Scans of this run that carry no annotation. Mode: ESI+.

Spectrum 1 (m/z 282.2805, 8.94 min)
{97.0874, 0.317}, {97.1029, 0.273}, {111.0773, 0.307}, {149.0615, 0.063}, {165.1621, 0.254}, {166.0544, 0.205}, {195.1649, 0.283}, {236.7725, 0.215}, {263.1456, 0.210}, {265.2215, 0.254}, {282.2786, 1.000}

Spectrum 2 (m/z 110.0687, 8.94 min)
{109.0788, 1.000}, {110.0570, 0.291}, {110.0729, 0.996}

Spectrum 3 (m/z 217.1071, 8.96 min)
{216.0906, 0.141}, {216.1235, 0.165}, {217.0394, 0.125}, {217.1085, 1.000}

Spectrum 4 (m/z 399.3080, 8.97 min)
{82.9480, 0.115}, {107.9669, 0.226}, {163.0752, 0.171}, {190.9990, 0.154}, {337.1019, 0.062}, {396.0289, 0.079}, {397.2952, 0.334}, {399.3123, 1.000}

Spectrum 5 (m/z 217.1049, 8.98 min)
{96.5382, 0.184}, {217.1024, 1.000}

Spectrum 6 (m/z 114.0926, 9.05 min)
{83.8997, 1.000}

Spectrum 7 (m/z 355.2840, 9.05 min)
{177.1623, 0.171}, {292.0186, 0.095}, {316.1765, 0.098}, {331.2903, 0.156}, {338.3312, 0.085}, {353.3307, 0.149}, {353.3660, 0.093}, {355.2796, 1.000}

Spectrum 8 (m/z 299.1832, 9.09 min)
{125.1356, 0.186}, {163.1108, 0.160}, {199.1655, 0.215}, {251.2100, 0.072}, {263.0370, 0.199}, {279.2432, 0.166}, {283.1523, 0.117}, {297.2597, 0.134}, {299.1834, 1.000}

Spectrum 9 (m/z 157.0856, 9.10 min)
{150.7032, 0.270}, {157.0893, 1.000}

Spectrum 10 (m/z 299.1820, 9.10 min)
{183.0967, 0.857}, {233.9000, 0.834}, {239.2288, 0.905}, {246.0070, 0.643}, {279.2099, 0.952}, {283.1876, 1.000}

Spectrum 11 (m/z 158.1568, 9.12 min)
{76.0752, 0.351}, {102.0938, 1.000}

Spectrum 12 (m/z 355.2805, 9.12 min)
{241.0609, 0.097}, {281.1339, 0.150}, {353.0813, 0.062}, {355.2794, 1.000}

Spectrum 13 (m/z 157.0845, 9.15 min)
{103.3379, 1.000}

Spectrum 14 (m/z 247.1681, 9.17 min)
{124.0867, 1.000}, {189.1086, 0.383}, {211.1417, 0.177}, {247.1699, 0.431}

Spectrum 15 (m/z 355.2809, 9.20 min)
{99.0943, 0.056}, {214.8518, 0.036}, {256.0815, 0.031}, {288.1538, 0.215}, {295.1388, 0.137}, {338.1638, 0.056}, {348.0947, 0.056}, {353.1383, 0.089}, {353.2616, 0.047}, {355.2821, 1.000}

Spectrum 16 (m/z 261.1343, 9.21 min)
{203.0969, 0.909}, {240.0331, 0.727}, {243.1578, 1.000}

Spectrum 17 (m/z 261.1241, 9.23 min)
{108.0465, 0.725}, {201.0937, 1.000}, {227.1669, 0.500}, {259.1031, 0.838}

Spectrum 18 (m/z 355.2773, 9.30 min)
{133.0857, 0.141}, {222.0525, 0.153}, {241.0608, 0.175}, {283.2146, 0.125}, {353.1565, 0.100}, {353.2294, 0.134}, {355.2795, 1.000}

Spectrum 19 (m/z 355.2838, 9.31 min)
{171.0977, 0.135}, {190.8994, 0.141}, {257.0838, 0.041}, {352.7926, 0.133}, {353.2689, 0.148}, {355.2853, 1.000}

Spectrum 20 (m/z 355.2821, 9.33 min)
{97.1008, 0.150}, {181.0858, 0.086}, {211.1766, 0.084}, {222.0327, 0.117}, {223.0512, 0.049}, {241.0717, 0.110}, {337.2868, 0.077}, {338.3460, 0.077}, {355.2825, 1.000}

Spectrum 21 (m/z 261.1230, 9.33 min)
{107.0889, 0.636}, {209.1227, 1.000}, {220.1093, 0.439}, {245.1443, 0.242}

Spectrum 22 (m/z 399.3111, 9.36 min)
{141.0861, 0.219}, {164.0748, 0.206}, {199.0328, 0.135}, {213.0601, 0.170}, {238.1366, 0.096}, {259.7544, 0.167}, {304.9331, 0.039}, {337.1143, 0.106}, {353.1748, 0.119}, {362.1490, 0.103}, {383.1744, 0.116}, {397.2736, 0.138}, {399.3099, 1.000}

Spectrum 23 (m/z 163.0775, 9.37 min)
{89.0651, 0.109}, {105.0105, 0.367}, {105.0333, 0.575}, {163.0751, 1.000}

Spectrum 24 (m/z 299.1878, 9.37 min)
{81.0660, 0.463}, {133.0799, 0.585}, {183.1315, 0.476}, {186.1687, 0.573}, {213.1930, 0.549}, {239.0857, 1.000}, {251.1536, 0.683}, {254.1778, 0.378}, {297.1698, 0.427}

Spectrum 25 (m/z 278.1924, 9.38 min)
{195.0611, 0.287}, {207.1123, 0.198}, {209.1281, 0.317}, {221.0713, 0.178}, {233.1266, 0.238}, {244.0399, 0.262}, {278.1916, 1.000}

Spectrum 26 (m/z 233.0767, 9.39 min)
{232.0551, 0.150}, {232.1203, 0.127}, {233.0710, 1.000}, {233.1237, 0.169}

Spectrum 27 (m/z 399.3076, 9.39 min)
{149.0442, 0.180}, {205.0521, 0.044}, {337.0735, 0.084}, {397.2696, 0.111}, {399.3105, 1.000}

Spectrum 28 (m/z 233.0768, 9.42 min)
{99.9587, 1.000}

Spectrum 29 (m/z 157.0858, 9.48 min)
{96.8985, 0.589}, {102.0705, 1.000}, {102.0905, 0.616}, {145.9661, 0.397}

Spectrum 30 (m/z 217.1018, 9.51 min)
{159.1596, 1.000}, {171.1194, 0.713}, {174.9609, 0.288}

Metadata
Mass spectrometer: maXis
Sample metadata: method: reverse phase C18, positive ESI, maXis II; run type: pooled QC
Project: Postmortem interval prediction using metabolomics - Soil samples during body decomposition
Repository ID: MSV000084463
